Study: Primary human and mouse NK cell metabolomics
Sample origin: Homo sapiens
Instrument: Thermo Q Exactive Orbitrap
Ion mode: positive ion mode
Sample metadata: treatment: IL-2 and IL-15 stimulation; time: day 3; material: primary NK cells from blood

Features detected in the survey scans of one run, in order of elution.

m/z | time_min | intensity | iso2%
260.879 | 14.64 | 4.6e3 | -
143.048 | 14.64 | 2.8e3 | -
186.944 | 14.70 | 8.9e4 | 14
202.921 | 14.70 | 4.9e4 | -
218.948 | 14.70 | 1.4e4 | -
146.925 | 14.70 | 5.0e3 | -
362.897 | 14.70 | 4.4e3 | -
416.870 | 14.70 | 4.4e3 | -
83.086 | 14.70 | 4.0e3 | -
156.110 | 14.70 | 4.0e3 | -
292.907 | 14.75 | 5.6e4 | -
226.936 | 14.75 | 5.4e4 | 15
268.893 | 14.75 | 3.4e4 | -
186.912 | 14.75 | 3.1e4 | -
184.889 | 14.75 | 9.5e3 | -
224.881 | 14.75 | 8.5e3 | -
294.905 | 14.75 | 8.3e3 | -
204.913 | 14.75 | 5.4e3 | -
240.930 | 14.75 | 5.1e3 | -
393.285 | 14.75 | 4.5e3 | -
308.885 | 14.81 | 2.1e4 | -
242.914 | 14.81 | 6.5e3 | -
139.075 | 14.81 | 6.4e3 | -
212.072 | 14.81 | 4.5e3 | -
467.986 | 14.81 | 4.4e3 | -
454.842 | 14.81 | 4.0e3 | -
202.068 | 14.87 | 5.3e4 | -
266.896 | 14.87 | 1.5e4 | -
414.849 | 14.87 | 1.0e4 | -
440.828 | 14.87 | 9.2e3 | -
332.900 | 14.87 | 9.0e3 | -
174.038 | 14.87 | 8.7e3 | -
334.864 | 14.87 | 8.3e3 | -
140.070 | 14.87 | 7.3e3 | -
300.645 | 14.87 | 7.0e3 | -
358.879 | 14.92 | 3.5e4 | -
374.856 | 14.92 | 2.1e4 | -
398.840 | 14.92 | 1.3e4 | -
292.875 | 14.92 | 1.3e4 | -
195.123 | 14.92 | 1.1e4 | -
